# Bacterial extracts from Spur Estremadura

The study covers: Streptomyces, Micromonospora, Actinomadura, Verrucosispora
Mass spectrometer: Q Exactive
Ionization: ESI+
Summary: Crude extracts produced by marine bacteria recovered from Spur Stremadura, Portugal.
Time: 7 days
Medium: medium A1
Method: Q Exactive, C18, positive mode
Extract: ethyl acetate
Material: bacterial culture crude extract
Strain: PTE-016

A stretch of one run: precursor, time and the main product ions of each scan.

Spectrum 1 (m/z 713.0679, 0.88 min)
[88.064, 18]; [90.061, 8]; [177.043, 77]; [179.040, 81]; [181.037, 18]; [232.043, 9]; [283.050, 42]; [285.047, 100]; [287.044, 56]; [289.041, 6]; [336.052, 17]; [338.050, 48]; [340.047, 36]; [342.045, 8]

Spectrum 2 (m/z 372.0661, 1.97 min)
[90.977, 8]; [98.985, 100]; [101.061, 5]; [174.992, 34]; [251.000, 16]; [305.763, 8]; [305.803, 22]; [305.836, 13]; [325.874, 8]; [327.007, 9]

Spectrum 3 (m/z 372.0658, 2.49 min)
[87.970, 5]; [92.909, 5]; [98.985, 100]; [174.992, 36]; [199.973, 7]; [239.296, 7]; [251.000, 20]; [305.794, 11]; [305.828, 20]; [305.861, 18]; [325.876, 6]; [327.006, 9]; [354.216, 10]

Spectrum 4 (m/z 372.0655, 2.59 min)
[83.099, 5]; [98.985, 100]; [107.137, 5]; [123.040, 7]; [129.054, 7]; [174.992, 34]; [250.999, 19]; [305.786, 12]; [305.817, 12]; [305.847, 11]

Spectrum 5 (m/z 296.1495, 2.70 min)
[90.977, 8]; [149.023, 51]; [180.088, 100]; [193.049, 6]; [296.149, 67]

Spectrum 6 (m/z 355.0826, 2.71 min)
[90.977, 12]; [210.008, 9]; [226.003, 7]; [228.020, 5]; [253.998, 100]; [272.009, 18]; [296.045, 12]; [314.055, 15]; [332.067, 9]

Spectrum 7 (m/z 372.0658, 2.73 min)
[98.985, 100]; [129.054, 7]; [154.073, 7]; [171.078, 6]; [174.992, 35]; [248.282, 6]; [251.000, 23]; [258.893, 9]; [305.198, 7]; [305.782, 10]; [305.812, 19]; [305.843, 16]; [325.873, 7]; [327.006, 7]

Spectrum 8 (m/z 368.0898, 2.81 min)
[114.092, 7]; [243.005, 9]; [281.057, 17]; [283.074, 41]; [297.052, 13]; [299.068, 51]; [301.084, 63]; [305.770, 7]; [305.801, 11]; [305.830, 7]; [317.078, 8]; [327.063, 100]; [345.074, 84]; [368.091, 5]

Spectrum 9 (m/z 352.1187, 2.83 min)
[84.960, 51]; [90.977, 14]; [102.970, 6]; [136.062, 13]; [220.119, 28]; [265.085, 5]; [283.096, 22]; [284.108, 6]; [288.095, 4]; [301.106, 63]; [311.092, 18]; [319.119, 17]; [329.102, 100]; [347.112, 35]

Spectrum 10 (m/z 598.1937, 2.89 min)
[225.967, 17]; [241.999, 13]; [269.993, 100]; [283.002, 10]; [288.003, 16]; [298.061, 15]; [301.050, 10]; [326.054, 26]; [344.067, 35]; [372.061, 71]; [506.182, 13]; [524.194, 21]; [542.204, 10]; [570.194, 14]

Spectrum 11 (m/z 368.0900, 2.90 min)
[185.001, 5]; [211.017, 5]; [240.990, 5]; [257.021, 5]; [281.057, 10]; [283.074, 43]; [297.053, 13]; [299.068, 62]; [301.084, 52]; [317.079, 8]; [327.063, 100]; [345.074, 78]; [368.090, 4]

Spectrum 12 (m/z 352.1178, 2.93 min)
[84.960, 31]; [265.085, 5]; [283.096, 18]; [301.107, 65]; [306.132, 5]; [311.091, 28]; [319.118, 11]; [329.102, 100]; [347.112, 20]

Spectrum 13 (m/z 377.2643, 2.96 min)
[101.060, 70]; [202.143, 100]; [377.264, 13]

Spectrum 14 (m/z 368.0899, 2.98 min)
[211.017, 5]; [281.057, 11]; [283.074, 36]; [297.053, 9]; [299.068, 78]; [301.084, 42]; [317.079, 11]; [327.063, 100]; [345.074, 69]

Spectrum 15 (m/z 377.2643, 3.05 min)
[101.060, 66]; [202.144, 100]; [377.264, 12]

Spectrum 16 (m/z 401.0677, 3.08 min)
[165.971, 9]; [240.990, 13]; [268.986, 8]; [286.040, 28]; [288.019, 10]; [289.027, 10]; [304.013, 8]; [304.051, 13]; [314.035, 94]; [316.014, 33]; [318.029, 33]; [332.045, 36]; [360.040, 75]; [378.050, 100]

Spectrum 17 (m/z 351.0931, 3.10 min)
[90.977, 58]; [214.031, 4]; [283.105, 100]; [305.087, 45]; [305.126, 8]

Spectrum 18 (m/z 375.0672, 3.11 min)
[90.977, 20]; [130.086, 15]; [196.065, 15]; [240.991, 17]; [286.039, 17]; [288.019, 17]; [289.027, 15]; [290.014, 42]; [304.050, 18]; [306.046, 100]; [314.034, 90]; [318.029, 51]; [334.041, 26]; [352.051, 77]

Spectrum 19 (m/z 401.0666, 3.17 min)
[179.987, 7]; [240.990, 13]; [286.040, 24]; [288.018, 10]; [289.027, 10]; [291.042, 38]; [304.051, 9]; [314.035, 100]; [316.013, 28]; [318.029, 28]; [319.038, 16]; [332.046, 31]; [360.041, 72]; [378.051, 100]

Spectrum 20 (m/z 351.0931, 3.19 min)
[90.977, 65]; [233.990, 5]; [252.000, 10]; [283.105, 100]; [300.022, 5]; [305.087, 43]; [305.127, 16]; [310.005, 5]; [323.194, 20]

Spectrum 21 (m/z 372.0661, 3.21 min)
[98.985, 100]; [174.992, 39]; [251.000, 21]; [288.758, 5]; [327.008, 9]

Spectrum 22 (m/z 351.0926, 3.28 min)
[90.977, 100]; [283.105, 86]; [305.087, 36]; [306.155, 18]

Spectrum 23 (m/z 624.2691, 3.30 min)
[89.060, 31]; [133.085, 5]; [149.023, 100]; [193.050, 20]; [237.075, 14]; [281.101, 17]; [283.106, 5]; [284.107, 4]; [367.057, 5]; [473.144, 37]

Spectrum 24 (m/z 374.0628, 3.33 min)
[98.985, 100]; [174.992, 27]; [176.989, 14]; [251.000, 8]; [252.997, 15]; [253.998, 13]; [329.004, 10]

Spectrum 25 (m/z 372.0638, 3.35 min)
[98.985, 100]; [154.074, 15]; [155.077, 14]; [174.992, 36]; [180.088, 6]; [251.000, 25]; [253.998, 10]; [255.000, 11]; [327.007, 9]; [331.070, 6]; [349.081, 14]

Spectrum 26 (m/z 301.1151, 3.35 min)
[90.977, 100]; [270.136, 4]

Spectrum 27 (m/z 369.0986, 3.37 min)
[90.977, 16]; [158.964, 5]; [210.009, 12]; [226.003, 9]; [228.019, 5]; [253.998, 100]; [272.009, 11]; [328.071, 12]; [346.083, 6]

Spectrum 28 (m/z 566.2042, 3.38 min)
[167.130, 8]; [226.003, 10]; [253.998, 100]; [272.008, 18]; [282.066, 15]; [285.054, 9]; [296.045, 8]; [310.061, 25]; [328.072, 18]; [329.080, 13]; [356.066, 98]; [474.191, 11]; [510.211, 11]; [538.207, 24]

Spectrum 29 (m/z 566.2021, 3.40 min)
[210.009, 9]; [226.003, 11]; [253.998, 100]; [272.010, 12]; [282.065, 13]; [296.045, 10]; [310.060, 26]; [311.069, 10]; [328.070, 14]; [329.078, 16]; [356.066, 96]; [374.077, 9]; [510.211, 11]; [538.210, 22]

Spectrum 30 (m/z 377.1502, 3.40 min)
[84.960, 27]; [160.133, 6]; [285.112, 16]; [295.096, 11]; [303.122, 7]; [313.107, 100]; [331.117, 29]

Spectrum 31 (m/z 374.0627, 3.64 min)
[98.985, 100]; [174.992, 27]; [176.989, 15]; [251.000, 8]; [252.997, 17]; [329.005, 10]

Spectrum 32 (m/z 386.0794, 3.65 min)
[87.045, 7]; [88.076, 4]; [89.060, 5]; [133.086, 5]; [299.043, 9]; [301.064, 17]; [317.058, 100]; [345.053, 41]

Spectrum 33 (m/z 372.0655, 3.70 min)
[98.985, 100]; [174.992, 41]; [251.000, 23]; [327.008, 9]

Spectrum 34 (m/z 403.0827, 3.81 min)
[90.977, 21]; [104.062, 38]; [172.112, 14]; [173.120, 100]; [186.993, 6]; [200.107, 8]; [201.115, 68]; [261.044, 7]; [267.110, 14]; [298.040, 14]; [301.039, 20]; [319.050, 7]; [344.045, 44]; [362.054, 8]

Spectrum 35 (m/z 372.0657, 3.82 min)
[98.985, 100]; [174.992, 39]; [251.000, 21]; [303.090, 6]; [327.008, 8]

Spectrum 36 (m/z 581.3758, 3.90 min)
[147.080, 11]; [161.096, 38]; [175.112, 40]; [189.127, 17]; [203.143, 5]; [245.190, 11]; [392.279, 100]; [434.290, 45]

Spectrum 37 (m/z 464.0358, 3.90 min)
[160.989, 5]; [177.992, 6]; [179.000, 28]; [247.977, 6]; [259.057, 4]; [264.008, 20]; [277.988, 10]; [307.997, 15]; [309.005, 5]; [326.008, 16]; [352.024, 8]; [353.031, 5]; [396.050, 100]

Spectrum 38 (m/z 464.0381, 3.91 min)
[177.992, 5]; [179.000, 33]; [196.003, 4]; [247.976, 5]; [264.008, 21]; [277.987, 9]; [307.998, 13]; [309.005, 5]; [326.008, 19]; [352.023, 6]; [353.030, 5]; [396.050, 100]; [464.037, 4]

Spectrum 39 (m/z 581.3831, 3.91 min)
[147.080, 13]; [161.096, 36]; [175.112, 46]; [189.127, 20]; [203.143, 4]; [245.189, 13]; [392.279, 100]; [434.290, 44]

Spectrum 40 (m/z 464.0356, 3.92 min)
[177.993, 9]; [179.000, 35]; [196.004, 5]; [247.977, 4]; [264.008, 19]; [277.988, 8]; [307.998, 16]; [309.006, 7]; [326.009, 14]; [352.024, 7]; [353.034, 5]; [396.050, 100]; [464.036, 4]

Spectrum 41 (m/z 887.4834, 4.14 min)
[305.700, 7]; [305.728, 7]; [305.756, 4]; [417.211, 7]; [435.219, 22]; [444.194, 4]; [445.437, 4]; [475.253, 9]; [493.260, 60]; [551.303, 12]; [699.702, 4]; [713.219, 4]; [887.482, 100]

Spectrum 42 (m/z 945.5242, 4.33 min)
[193.881, 2]; [199.095, 3]; [213.111, 3]; [283.115, 3]; [435.220, 12]; [475.252, 8]; [493.260, 40]; [533.296, 8]; [551.303, 25]; [945.522, 100]

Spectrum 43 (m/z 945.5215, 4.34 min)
[157.844, 2]; [271.153, 3]; [291.024, 2]; [301.164, 3]; [317.155, 5]; [417.214, 3]; [435.220, 12]; [475.254, 7]; [493.261, 48]; [493.329, 4]; [533.297, 7]; [551.303, 25]; [553.480, 3]; [945.523, 100]

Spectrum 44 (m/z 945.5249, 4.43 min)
[89.999, 3]; [227.086, 3]; [257.136, 4]; [271.150, 5]; [417.209, 4]; [435.222, 9]; [475.249, 13]; [493.261, 44]; [533.292, 7]; [551.305, 32]; [609.348, 6]; [771.419, 3]; [945.522, 100]

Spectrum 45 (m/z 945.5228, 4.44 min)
[199.094, 5]; [249.117, 4]; [317.158, 6]; [319.357, 4]; [417.209, 8]; [435.220, 15]; [475.251, 14]; [493.260, 56]; [533.291, 6]; [551.303, 56]; [609.345, 8]; [609.441, 5]; [855.462, 5]; [945.525, 100]

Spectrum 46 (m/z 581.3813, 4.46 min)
[147.080, 10]; [161.096, 40]; [175.112, 27]; [189.127, 15]; [245.189, 11]; [392.279, 100]; [434.290, 41]

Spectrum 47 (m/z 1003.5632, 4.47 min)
[153.054, 5]; [191.015, 5]; [235.264, 5]; [271.153, 7]; [351.376, 6]; [406.492, 5]; [435.221, 6]; [493.260, 17]; [533.288, 10]; [551.305, 30]; [605.441, 6]; [609.347, 11]; [652.165, 6]; [1003.568, 100]

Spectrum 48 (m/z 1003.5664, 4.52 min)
[174.989, 3]; [226.009, 4]; [276.823, 4]; [341.156, 7]; [475.249, 7]; [493.261, 28]; [533.295, 5]; [551.303, 34]; [609.340, 10]; [857.186, 4]; [1003.565, 100]

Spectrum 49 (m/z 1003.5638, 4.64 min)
[104.881, 4]; [134.142, 4]; [144.120, 4]; [160.010, 5]; [205.176, 4]; [238.239, 4]; [341.158, 5]; [475.251, 10]; [493.259, 36]; [533.291, 14]; [551.303, 55]; [609.346, 23]; [668.416, 4]; [1003.561, 100]

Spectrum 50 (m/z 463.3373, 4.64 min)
[161.096, 5]; [175.112, 15]; [288.176, 4]; [358.255, 100]; [463.334, 50]

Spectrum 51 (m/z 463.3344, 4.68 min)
[161.096, 7]; [175.112, 12]; [358.255, 100]; [463.336, 52]

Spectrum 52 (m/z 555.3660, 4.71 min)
[147.080, 6]; [161.096, 18]; [175.112, 30]; [189.127, 11]; [392.279, 35]; [408.275, 100]

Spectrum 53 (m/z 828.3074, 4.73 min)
[89.060, 4]; [102.092, 100]; [149.023, 13]; [193.049, 11]; [828.307, 19]

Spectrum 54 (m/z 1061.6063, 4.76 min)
[91.920, 6]; [92.950, 6]; [103.968, 5]; [257.136, 5]; [302.055, 5]; [329.191, 5]; [493.257, 21]; [497.714, 7]; [533.291, 11]; [551.305, 42]; [609.346, 29]; [609.432, 6]; [790.434, 6]; [1061.607, 100]

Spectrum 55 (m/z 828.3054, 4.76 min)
[89.060, 4]; [102.092, 100]; [149.023, 11]; [193.049, 12]; [828.307, 20]

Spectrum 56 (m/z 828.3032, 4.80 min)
[102.092, 100]; [149.023, 10]; [193.050, 9]; [828.304, 21]

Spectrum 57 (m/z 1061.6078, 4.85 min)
[101.123, 5]; [214.258, 4]; [475.251, 7]; [493.262, 22]; [533.292, 14]; [551.303, 55]; [591.332, 8]; [609.344, 43]; [667.383, 8]; [818.889, 6]; [1061.607, 100]

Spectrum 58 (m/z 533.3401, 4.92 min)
[161.096, 15]; [175.112, 8]; [231.174, 5]; [344.239, 100]; [386.267, 6]; [533.340, 16]

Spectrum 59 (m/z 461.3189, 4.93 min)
[161.096, 7]; [175.112, 12]; [358.255, 100]; [461.319, 26]

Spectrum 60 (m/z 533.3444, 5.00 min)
[155.070, 5]; [161.096, 8]; [175.112, 20]; [231.174, 5]; [237.076, 5]; [344.239, 100]; [533.341, 16]
